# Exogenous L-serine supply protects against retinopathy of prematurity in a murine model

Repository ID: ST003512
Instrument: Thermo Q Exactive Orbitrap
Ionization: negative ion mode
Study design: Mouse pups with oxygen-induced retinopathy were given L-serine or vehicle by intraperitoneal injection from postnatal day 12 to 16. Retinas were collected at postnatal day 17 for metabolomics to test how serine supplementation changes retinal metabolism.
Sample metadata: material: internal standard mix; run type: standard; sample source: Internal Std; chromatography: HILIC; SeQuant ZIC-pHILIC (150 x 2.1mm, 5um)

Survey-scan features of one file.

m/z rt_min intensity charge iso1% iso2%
94.9628 11.08 2.4e4 - - -
172.9159 11.08 1.5e4 - - -
178.9326 11.08 7.2e3 - - -
134.0162 11.08 5.4e3 - - -
195.9380 11.11 1.3e4 - - -
267.0711 11.13 1.4e4 - - -
197.9963 11.13 6.7e3 - - -
369.9876 11.18 6.0e3 - - -
171.0050 11.20 3.5e4 - - -
122.0346 11.20 2.6e4 - - -
102.0548 11.20 1.8e4 - - -
189.0769 11.20 1.2e4 - - -
154.0625 11.20 1.2e4 - - -
173.0455 11.20 6.6e3 - - -
211.0725 11.20 6.6e3 - - -
96.0554 11.20 6.5e3 - - -
106.0594 11.20 6.3e3 - - -
229.0831 11.20 6.2e3 - - -
135.0662 11.20 6.2e3 - - -
229.0106 11.22 3.1e4 - - -
181.0128 11.22 2.6e4 - - -
214.0328 11.22 2.2e4 - - -
128.0339 11.22 2.1e4 - - -
190.0142 11.22 2.0e4 - - -
117.0179 11.22 1.8e4 - - -
327.1076 11.22 1.7e4 - - -
208.0159 11.22 1.5e4 - - -
326.0239 11.22 1.4e4 - - -
168.0264 11.22 1.3e4 - - -
348.0058 11.22 1.2e4 - - -
137.0230 11.22 1.2e4 - - -
349.0895 11.22 9.1e3 - - -
404.0009 11.22 9.1e3 - - -
200.9583 11.22 8.4e3 - - -
280.0048 11.22 8.4e3 - - -
371.0715 11.22 7.4e3 - - -
313.9803 11.22 5.8e3 - - -
248.0085 11.25 7.5e3 - - -
295.9786 11.25 6.9e3 - - -
230.0068 11.25 6.3e3 - - -
78.3915 11.25 5.4e3 - - -
103.0023 11.27 1.3e4 - - -
175.0613 11.27 1.2e4 - - -
108.0190 11.27 1.2e4 - - -
149.0455 11.27 1.1e4 - - -
312.0884 11.27 1.0e4 - - -
173.0819 11.27 9.3e3 - - -
161.0456 11.27 6.8e3 - - -
78.3917 11.27 5.9e3 - - -
200.9850 11.29 3.6e4 - - -
88.0392 11.29 3.5e4 - - -
90.0085 11.29 2.7e4 - - -
205.0703 11.29 1.6e4 - - -
160.0501 11.29 1.4e4 - - -
210.0772 11.29 1.1e4 - - -
156.0553 11.29 9.6e3 - - -
192.9968 11.29 9.2e3 - - -
212.0929 11.29 8.8e3 - - -
119.0236 11.29 8.2e3 - - -
119.0287 11.29 7.4e3 - - -
93.0082 11.29 7.0e3 - - -
106.0197 11.29 6.9e3 - - -
203.0924 11.29 5.9e3 - - -
142.0397 11.29 5.5e3 - - -
136.0359 11.32 2.8e4 - - -
154.0107 11.32 1.8e4 - - -
139.0435 11.32 8.8e3 - - -
94.9959 11.34 2.4e4 - - -
199.0137 11.34 1.2e4 - - -
264.9860 11.34 5.8e3 - - -
152.9849 11.36 1.5e4 - - -
166.9972 11.36 1.1e4 - - -
187.0613 11.36 1.1e4 - - -
196.9351 11.36 6.0e3 - - -
188.0563 11.36 5.9e3 - - -
112.0503 11.36 5.8e3 - - -
297.2424 11.36 5.6e3 - - -
135.0171 11.41 5.8e3 - - -
149.0455 11.43 1.2e4 - - -
76.9568 11.43 5.5e3 - - -
347.0386 11.48 2.4e4 - - -
311.0047 11.50 8.5e3 - - -
297.0695 11.50 8.4e3 - - -
136.0422 11.50 5.7e3 - - -
133.0322 11.52 1.1e4 - - -
174.9952 11.52 9.2e3 - - -
332.9868 11.52 6.1e3 - - -
266.9804 11.52 5.4e3 - - -
131.0349 11.55 3.5e4 - - -
77.0272 11.55 2.4e4 - - -
118.0496 11.55 1.4e4 - - -
298.0251 11.55 1.1e4 - - -
119.0390 11.55 8.3e3 - - -
339.0724 11.55 7.6e3 - - -
299.0224 11.55 6.8e3 - - -
283.0901 11.55 5.6e3 - - -
269.1109 11.57 3.3e4 - - -
375.0030 11.57 1.5e4 - - -
122.0567 11.57 1.5e4 - - -
163.0524 11.57 1.3e4 - - -
175.0612 11.57 1.2e4 - - -
319.0074 11.57 9.5e3 - - -
251.0065 11.57 8.1e3 - - -
179.0175 11.57 7.3e3 - - -
207.0424 11.57 7.0e3 - - -
327.0612 11.57 5.9e3 - - -
337.9049 11.59 8.3e3 - - -
303.1236 11.59 7.7e3 - - -
185.0345 11.59 6.6e3 - - -
340.9894 11.59 6.3e3 - - -
219.0101 11.59 5.6e3 - - -
94.9961 11.62 2.5e4 - - -
134.0162 11.62 1.8e4 - - -
346.0547 11.62 9.1e3 - - -
76.9809 11.62 6.5e3 - - -
89.0232 11.66 1.4e4 - - -
172.9147 11.66 1.4e4 - - -
448.0029 11.66 9.2e3 - - -
427.0242 11.69 6.5e3 - - -
84.7713 11.69 6.3e3 - - -
88.4974 11.69 6.1e3 - - -
335.9010 11.69 5.4e3 - - -
228.9143 11.71 1.4e4 - - -
244.9599 11.73 1.5e4 - - -
80.9735 11.73 1.1e4 - - -
158.9505 11.73 1.0e4 - - -
216.9204 11.73 7.8e3 - - -
136.8618 11.73 7.4e3 - - -
147.0285 11.76 2.1e4 - - -
370.8677 11.76 1.3e4 - - -
262.9064 11.76 8.2e3 - - -
130.0496 11.76 7.6e3 - - -
236.9281 11.76 6.5e3 - - -
197.9019 11.76 5.7e3 - - -
196.9351 11.78 7.7e3 - - -
178.9327 11.78 6.7e3 - - -
313.9298 11.80 1.5e4 - - -
118.9169 11.80 1.2e4 - - -
190.9292 11.80 7.0e3 - - -
222.9137 11.82 1.8e4 - - -
154.9641 11.82 1.4e4 - - -
168.9473 11.82 1.4e4 - - -
294.8870 11.82 1.3e4 - - -
148.9718 11.82 1.0e4 - - -
334.9374 11.82 9.9e3 - - -
154.9109 11.82 8.2e3 - - -
238.8876 11.82 8.2e3 - - -
94.9623 11.85 2.5e4 - - -
172.9154 11.85 1.9e4 - - -
176.9278 11.85 1.6e4 - - -
244.9046 11.85 1.4e4 - - -
229.0107 11.85 1.3e4 - - -
216.9206 11.85 9.7e3 - - -
118.9919 11.85 8.5e3 - - -
76.9564 11.85 6.7e3 - - -
175.9530 11.87 5.8e3 - - -
119.0397 11.89 5.6e3 - - -
220.8860 11.89 5.5e3 - - -
150.9367 11.92 1.1e4 - - -
270.8796 11.92 5.4e3 - - -
131.0349 11.94 3.5e4 - - -
293.8900 11.94 1.7e4 - - -
304.9268 11.94 1.2e4 - - -
122.9662 11.94 1.2e4 - - -
193.0340 11.94 9.0e3 - - -
192.9838 11.94 6.2e3 - - -
94.9959 11.96 2.6e4 - - -
266.0117 11.96 1.2e4 - - -
157.0506 11.98 1.6e4 - - -
149.0454 11.98 7.5e3 - - -
175.0611 11.98 7.3e3 - - -
277.9994 11.98 6.9e3 - - -
116.8986 11.98 5.5e3 - - -
136.9351 12.01 1.4e4 - - -
138.9401 12.01 5.4e3 - - -
134.0459 12.03 8.5e3 - - -
82.9529 12.05 1.8e4 - - -
322.0435 12.05 1.5e4 - - -
272.8821 12.05 6.7e3 - - -
172.9160 12.08 1.5e4 - - -
167.0425 12.08 1.2e4 - - -
88.0391 12.08 1.0e4 - - -
172.9987 12.08 8.4e3 - - -
154.9118 12.08 6.5e3 - - -
259.0214 12.10 1.5e4 - - -
127.0499 12.10 1.2e4 - - -
84.9499 12.10 8.5e3 - - -
113.0343 12.10 5.5e3 - - -
131.0448 12.13 2.0e4 - - -
319.0259 12.13 1.4e4 - - -
404.1033 12.13 1.2e4 - - -
163.0234 12.13 1.1e4 - - -
117.9273 12.13 9.6e3 - - -
487.1767 12.13 6.9e3 - - -
377.0845 12.13 6.6e3 - - -
140.0088 12.15 1.6e4 - - -
274.9052 12.15 1.1e4 - - -
236.9203 12.15 8.1e3 - - -
345.1293 12.15 7.0e3 - - -
118.9407 12.15 5.7e3 - - -
